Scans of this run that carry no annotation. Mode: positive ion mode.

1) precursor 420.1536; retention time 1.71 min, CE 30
```
66.057 ... 0.145
77.998 ... 0.128
144.176 ... 0.156
171.138 ... 1.000
223.064 ... 0.168
338.376 ... 0.163
```

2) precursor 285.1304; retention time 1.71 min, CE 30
```
73.038 ... 0.401
73.073 ... 0.368
76.081 ... 0.447
97.076 ... 0.805
189.102 ... 0.688
189.113 ... 0.373
195.010 ... 0.369
201.036 ... 0.469
243.084 ... 0.925
268.126 ... 0.560
285.130 ... 1.000
```

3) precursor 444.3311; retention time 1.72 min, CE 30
```
57.070 ... 0.324
89.060 ... 0.528
95.074 ... 0.293
119.917 ... 0.311
165.091 ... 0.419
169.902 ... 0.337
189.070 ... 0.328
210.861 ... 0.318
210.881 ... 1.000
210.902 ... 0.453
226.082 ... 0.328
262.243 ... 0.345
352.796 ... 0.354
405.931 ... 0.298
```

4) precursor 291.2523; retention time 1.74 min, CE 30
```
60.076 ... 0.305
73.045 ... 0.331
85.102 ... 0.490
89.060 ... 1.000
95.086 ... 0.361
130.883 ... 0.305
190.940 ... 0.355
199.903 ... 0.365
250.179 ... 0.443
255.210 ... 0.480
```

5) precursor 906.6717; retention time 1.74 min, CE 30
```
83.898 ... 0.348
117.091 ... 1.000
192.039 ... 0.358
360.972 ... 0.362
509.324 ... 0.402
```

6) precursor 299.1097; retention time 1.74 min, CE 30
```
94.864 ... 0.440
143.119 ... 0.418
184.824 ... 0.471
217.970 ... 0.436
281.051 ... 1.000
299.109 ... 0.898
```

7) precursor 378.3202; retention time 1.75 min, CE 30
```
73.065 ... 0.741
212.110 ... 0.174
212.123 ... 1.000
337.105 ... 0.165
```

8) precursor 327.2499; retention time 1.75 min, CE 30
```
62.988 ... 0.131
66.049 ... 0.129
78.094 ... 0.142
89.060 ... 0.393
107.086 ... 0.169
126.106 ... 0.126
133.086 ... 0.238
158.105 ... 0.148
190.842 ... 0.142
194.245 ... 0.128
262.198 ... 0.141
327.249 ... 1.000
```

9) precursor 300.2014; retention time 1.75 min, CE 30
```
54.939 ... 0.271
62.959 ... 0.254
65.062 ... 0.296
89.060 ... 1.000
99.121 ... 0.293
133.086 ... 0.638
149.132 ... 0.334
182.880 ... 0.292
207.139 ... 0.303
245.289 ... 0.324
288.966 ... 0.317
```

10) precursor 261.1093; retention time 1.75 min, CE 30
```
62.982 ... 0.040
88.057 ... 0.030
125.828 ... 0.032
161.809 ... 0.040
211.980 ... 0.146
211.993 ... 0.108
261.109 ... 1.000
```

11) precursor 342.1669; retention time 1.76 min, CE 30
```
173.107 ... 0.095
183.819 ... 0.086
211.898 ... 0.103
211.914 ... 0.317
300.063 ... 0.244
301.140 ... 1.000
331.054 ... 0.102
339.845 ... 0.099
```

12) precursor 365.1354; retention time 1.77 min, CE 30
```
78.903 ... 0.088
124.994 ... 0.092
210.938 ... 0.911
219.160 ... 0.101
259.164 ... 0.091
326.035 ... 0.090
328.013 ... 0.094
365.135 ... 1.000
```

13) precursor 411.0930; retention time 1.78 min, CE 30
```
98.005 ... 0.068
210.115 ... 0.630
210.127 ... 0.423
354.314 ... 0.089
411.092 ... 1.000
```

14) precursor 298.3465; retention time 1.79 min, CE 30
```
59.910 ... 0.076
64.064 ... 0.116
298.346 ... 1.000
```

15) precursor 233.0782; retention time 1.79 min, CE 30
```
56.009 ... 0.172
113.878 ... 0.187
216.219 ... 0.205
233.078 ... 1.000
```

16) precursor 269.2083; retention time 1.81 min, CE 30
```
50.056 ... 0.178
90.012 ... 0.149
123.117 ... 0.173
153.122 ... 0.152
184.099 ... 0.222
187.901 ... 0.333
194.051 ... 0.157
269.209 ... 1.000
```

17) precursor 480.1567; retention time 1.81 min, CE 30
```
215.173 ... 0.574
223.063 ... 1.000
299.060 ... 0.635
333.337 ... 0.512
395.071 ... 0.566
448.705 ... 0.539
```

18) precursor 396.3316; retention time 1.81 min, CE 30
```
70.065 ... 0.377
77.984 ... 0.459
89.060 ... 1.000
101.852 ... 0.433
108.887 ... 0.482
133.086 ... 0.764
214.783 ... 0.444
247.781 ... 0.485
325.798 ... 0.428
```

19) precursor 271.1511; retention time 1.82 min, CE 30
```
53.962 ... 0.178
83.922 ... 0.155
197.984 ... 0.146
213.787 ... 0.221
213.797 ... 0.855
271.151 ... 1.000
```

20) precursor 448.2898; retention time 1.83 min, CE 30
```
64.894 ... 0.314
71.052 ... 0.323
89.060 ... 0.438
92.866 ... 0.364
105.130 ... 0.325
204.925 ... 0.341
210.841 ... 0.602
210.864 ... 1.000
380.353 ... 0.407
```

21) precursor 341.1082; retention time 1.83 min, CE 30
```
69.070 ... 0.213
157.849 ... 0.171
199.043 ... 0.212
228.134 ... 0.181
243.283 ... 0.169
299.060 ... 1.000
```

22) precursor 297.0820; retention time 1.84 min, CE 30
```
75.942 ... 0.098
77.011 ... 0.095
80.030 ... 0.102
211.041 ... 0.179
211.050 ... 1.000
211.061 ... 0.166
281.050 ... 0.162
```

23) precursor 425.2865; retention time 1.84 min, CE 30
```
89.060 ... 0.255
91.868 ... 0.094
112.996 ... 0.099
137.050 ... 0.102
140.016 ... 0.093
212.830 ... 0.325
212.843 ... 0.426
222.137 ... 0.103
281.136 ... 0.160
365.193 ... 0.648
425.286 ... 1.000
```

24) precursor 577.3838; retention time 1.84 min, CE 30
```
59.074 ... 0.682
104.107 ... 0.917
130.939 ... 0.426
134.163 ... 0.446
184.073 ... 1.000
268.235 ... 0.448
301.805 ... 0.417
314.663 ... 0.408
347.404 ... 0.415
392.906 ... 0.504
442.388 ... 0.446
468.079 ... 0.417
517.465 ... 0.414
560.306 ... 0.425
```

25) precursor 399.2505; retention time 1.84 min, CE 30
```
57.070 ... 0.454
64.064 ... 0.543
66.915 ... 0.477
67.902 ... 0.448
121.019 ... 0.521
156.920 ... 0.525
168.004 ... 0.514
211.265 ... 1.000
244.132 ... 0.493
326.109 ... 0.535
```

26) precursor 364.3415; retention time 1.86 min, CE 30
```
81.030 ... 0.158
89.060 ... 0.181
139.029 ... 0.170
213.932 ... 1.000
```

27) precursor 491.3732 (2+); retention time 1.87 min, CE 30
```
98.089 ... 0.174
100.314 ... 0.183
135.769 ... 0.176
212.330 ... 1.000
212.343 ... 0.541
232.950 ... 0.190
275.310 ... 0.204
302.563 ... 0.347
420.515 ... 0.179
444.861 ... 0.181
469.987 ... 0.221
559.996 ... 0.198
691.450 ... 0.198
793.624 ... 0.190
```

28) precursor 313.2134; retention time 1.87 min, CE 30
```
91.055 ... 0.182
100.045 ... 0.078
189.105 ... 0.077
199.173 ... 0.105
204.106 ... 0.076
210.760 ... 1.000
210.772 ... 0.146
242.117 ... 0.084
254.103 ... 0.108
313.213 ... 0.353
```

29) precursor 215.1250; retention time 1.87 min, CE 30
```
50.642 ... 0.097
51.525 ... 0.078
57.264 ... 0.088
60.600 ... 0.083
74.748 ... 0.093
84.467 ... 0.104
87.556 ... 0.101
97.313 ... 0.099
171.485 ... 0.092
212.916 ... 0.673
215.125 ... 1.000
```

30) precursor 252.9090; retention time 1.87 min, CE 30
```
77.106 ... 0.190
121.966 ... 0.839
126.867 ... 0.367
137.844 ... 0.189
185.903 ... 0.728
211.069 ... 0.217
212.065 ... 1.000
212.078 ... 0.759
229.893 ... 0.399
```

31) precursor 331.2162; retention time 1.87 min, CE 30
```
87.068 ... 0.121
127.830 ... 0.148
140.925 ... 0.150
153.116 ... 0.148
211.903 ... 0.328
211.915 ... 1.000
225.008 ... 0.130
331.216 ... 0.914
```

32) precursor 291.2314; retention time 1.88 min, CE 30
```
85.065 ... 0.705
89.060 ... 1.000
91.880 ... 0.425
104.084 ... 0.435
114.951 ... 0.416
160.987 ... 0.416
243.251 ... 0.525
```

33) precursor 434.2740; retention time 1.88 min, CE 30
```
56.033 ... 0.192
73.097 ... 0.169
156.170 ... 0.197
196.183 ... 0.177
211.892 ... 1.000
211.905 ... 0.781
276.802 ... 0.225
335.201 ... 0.206
```

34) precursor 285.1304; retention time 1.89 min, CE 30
```
97.077 ... 0.368
189.102 ... 0.329
214.028 ... 1.000
243.084 ... 0.353
268.127 ... 0.284
285.130 ... 0.660
```

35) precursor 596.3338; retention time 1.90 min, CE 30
```
53.929 ... 0.136
73.059 ... 0.138
145.872 ... 0.118
161.038 ... 0.104
177.810 ... 0.117
184.073 ... 1.000
210.098 ... 0.114
210.123 ... 0.581
210.137 ... 0.152
440.415 ... 0.141
458.242 ... 0.146
```

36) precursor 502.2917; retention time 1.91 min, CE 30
```
89.060 ... 1.000
140.964 ... 0.746
151.194 ... 0.666
190.940 ... 0.632
423.420 ... 0.723
425.082 ... 0.719
```

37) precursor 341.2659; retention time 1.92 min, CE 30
```
73.928 ... 0.170
88.001 ... 0.182
91.102 ... 0.183
125.988 ... 0.182
195.156 ... 0.218
201.127 ... 0.198
281.052 ... 0.218
299.061 ... 0.651
311.089 ... 0.179
341.265 ... 1.000
```

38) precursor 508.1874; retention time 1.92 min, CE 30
```
69.087 ... 0.941
186.020 ... 0.968
298.795 ... 0.998
338.101 ... 0.919
414.222 ... 1.000
491.953 ... 0.977
```

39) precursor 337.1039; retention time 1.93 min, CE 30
```
171.943 ... 0.073
173.191 ... 0.077
182.886 ... 0.078
198.241 ... 0.073
287.857 ... 0.074
337.104 ... 1.000
```

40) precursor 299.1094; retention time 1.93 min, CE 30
```
63.970 ... 1.000
70.970 ... 0.918
104.938 ... 0.902
128.051 ... 0.911
133.107 ... 0.814
134.819 ... 0.836
151.907 ... 0.806
```

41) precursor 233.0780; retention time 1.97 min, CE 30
```
110.056 ... 0.216
183.960 ... 0.219
193.076 ... 0.222
233.077 ... 1.000
```

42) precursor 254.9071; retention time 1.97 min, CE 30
```
74.903 ... 0.161
107.059 ... 0.143
115.077 ... 0.145
121.966 ... 0.193
123.964 ... 0.273
128.865 ... 0.194
144.981 ... 0.182
177.008 ... 0.219
187.901 ... 0.310
199.148 ... 0.160
212.001 ... 1.000
212.013 ... 0.286
231.891 ... 0.351
233.848 ... 0.196
```

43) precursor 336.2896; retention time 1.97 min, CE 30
```
57.071 ... 0.318
72.967 ... 0.302
89.060 ... 1.000
142.000 ... 0.304
143.931 ... 0.343
151.096 ... 0.508
211.960 ... 0.284
211.981 ... 0.404
212.001 ... 0.491
218.142 ... 0.312
242.970 ... 0.297
284.790 ... 0.287
295.005 ... 0.340
300.201 ... 0.312
```

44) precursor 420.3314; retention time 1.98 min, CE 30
```
65.890 ... 0.126
91.075 ... 0.144
96.017 ... 0.146
161.811 ... 0.171
171.137 ... 1.000
211.075 ... 0.525
211.095 ... 0.508
211.115 ... 0.128
212.095 ... 0.198
214.267 ... 0.145
316.305 ... 0.176
335.345 ... 0.151
399.286 ... 0.146
```

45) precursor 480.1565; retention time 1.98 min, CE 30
```
69.030 ... 0.174
133.852 ... 0.217
140.843 ... 0.183
223.064 ... 0.939
225.042 ... 0.244
281.051 ... 0.275
299.061 ... 1.000
300.117 ... 0.208
355.068 ... 0.228
405.329 ... 0.208
```

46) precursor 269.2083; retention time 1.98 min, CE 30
```
78.026 ... 0.084
81.070 ... 0.096
85.066 ... 0.081
140.175 ... 0.093
161.997 ... 0.120
210.895 ... 1.000
250.216 ... 0.086
269.208 ... 0.377
```

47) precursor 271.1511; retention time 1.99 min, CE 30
```
99.061 ... 0.151
119.038 ... 0.126
189.173 ... 0.131
212.196 ... 0.737
212.208 ... 0.268
264.865 ... 0.148
271.151 ... 1.000
```

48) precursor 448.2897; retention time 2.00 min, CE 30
```
63.023 ... 0.602
89.060 ... 1.000
229.181 ... 0.717
279.313 ... 0.629
311.299 ... 0.562
333.844 ... 0.623
```

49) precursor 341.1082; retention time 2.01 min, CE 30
```
66.949 ... 0.130
158.967 ... 0.155
183.148 ... 0.138
281.051 ... 0.241
299.061 ... 1.000
330.376 ... 0.185
```

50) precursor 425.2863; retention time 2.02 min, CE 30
```
61.989 ... 0.102
78.012 ... 0.086
89.060 ... 0.105
93.877 ... 0.104
107.906 ... 0.090
113.074 ... 0.096
137.044 ... 0.097
139.858 ... 0.106
203.218 ... 0.095
237.185 ... 0.104
281.135 ... 0.186
365.193 ... 0.519
383.918 ... 0.108
425.286 ... 1.000
```

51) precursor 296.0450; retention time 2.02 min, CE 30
```
113.995 ... 0.802
141.166 ... 0.923
147.040 ... 0.958
148.150 ... 0.907
152.997 ... 0.865
163.967 ... 1.000
242.183 ... 0.852
```

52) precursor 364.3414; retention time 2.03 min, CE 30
```
58.995 ... 0.399
63.027 ... 0.320
89.060 ... 1.000
89.119 ... 0.371
103.116 ... 0.396
151.096 ... 0.843
290.126 ... 0.332
313.923 ... 0.462
```

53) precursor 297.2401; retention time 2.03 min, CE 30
```
52.999 ... 0.141
88.951 ... 0.198
99.060 ... 0.180
281.050 ... 1.000
283.030 ... 0.604
297.240 ... 0.405
```

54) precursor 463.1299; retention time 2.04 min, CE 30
```
65.077 ... 0.102
73.047 ... 0.224
91.058 ... 0.214
148.863 ... 0.105
149.045 ... 0.110
167.055 ... 0.195
204.803 ... 0.103
211.238 ... 0.168
211.256 ... 0.933
223.063 ... 0.893
225.042 ... 0.461
281.051 ... 0.129
297.197 ... 0.106
299.061 ... 1.000
```

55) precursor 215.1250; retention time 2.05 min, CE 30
```
51.930 ... 0.080
99.042 ... 0.135
163.202 ... 0.076
215.125 ... 1.000
```

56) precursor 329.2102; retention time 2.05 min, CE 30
```
90.081 ... 0.098
130.133 ... 0.100
161.866 ... 0.091
187.111 ... 0.878
199.112 ... 0.106
211.143 ... 1.000
269.190 ... 0.113
```

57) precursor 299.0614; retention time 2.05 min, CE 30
```
64.066 ... 0.054
107.909 ... 0.065
130.863 ... 0.069
175.067 ... 0.065
194.112 ... 0.070
213.080 ... 0.069
263.245 ... 0.055
278.084 ... 0.064
281.051 ... 0.186
299.061 ... 1.000
```

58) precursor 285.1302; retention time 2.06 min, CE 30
```
73.924 ... 0.543
85.108 ... 0.604
97.076 ... 0.779
103.877 ... 0.616
135.050 ... 0.593
189.101 ... 0.727
208.797 ... 0.547
222.838 ... 0.613
243.084 ... 1.000
```

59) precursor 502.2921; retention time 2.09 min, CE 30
```
62.061 ... 0.399
71.086 ... 0.519
86.913 ... 0.334
89.060 ... 1.000
121.065 ... 0.459
133.086 ... 0.587
153.149 ... 0.327
165.091 ... 0.547
234.138 ... 0.317
322.166 ... 0.384
401.333 ... 0.333
```

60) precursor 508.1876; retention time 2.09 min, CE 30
```
113.854 ... 0.641
145.921 ... 0.651
161.955 ... 0.666
184.073 ... 0.685
268.869 ... 0.678
329.884 ... 0.723
332.973 ... 0.736
343.415 ... 0.828
425.899 ... 0.789
429.711 ... 0.751
444.149 ... 0.729
470.447 ... 0.718
472.514 ... 0.715
503.980 ... 1.000
```

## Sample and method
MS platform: Thermo Q Exactive HF-X Orbitrap
Preparation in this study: Plasma fractionated by FPLC (Superose 6); lipids extracted with MTBE/methanol/water with SPLASH internal standard; reversed-phase C30 LC-MS, Q Exactive HF-X, polarity switching, 200-1400 m/z.
Method: reversed phase C30, polarity switching
Run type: pooled QC
Sample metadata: chromatography: Reversed phase; Thermo Accucore C30 (150 x 2.1 mm, 2.6 µm); sample source: Plasma VLDL Fraction; sec fraction: QC Pool
Project: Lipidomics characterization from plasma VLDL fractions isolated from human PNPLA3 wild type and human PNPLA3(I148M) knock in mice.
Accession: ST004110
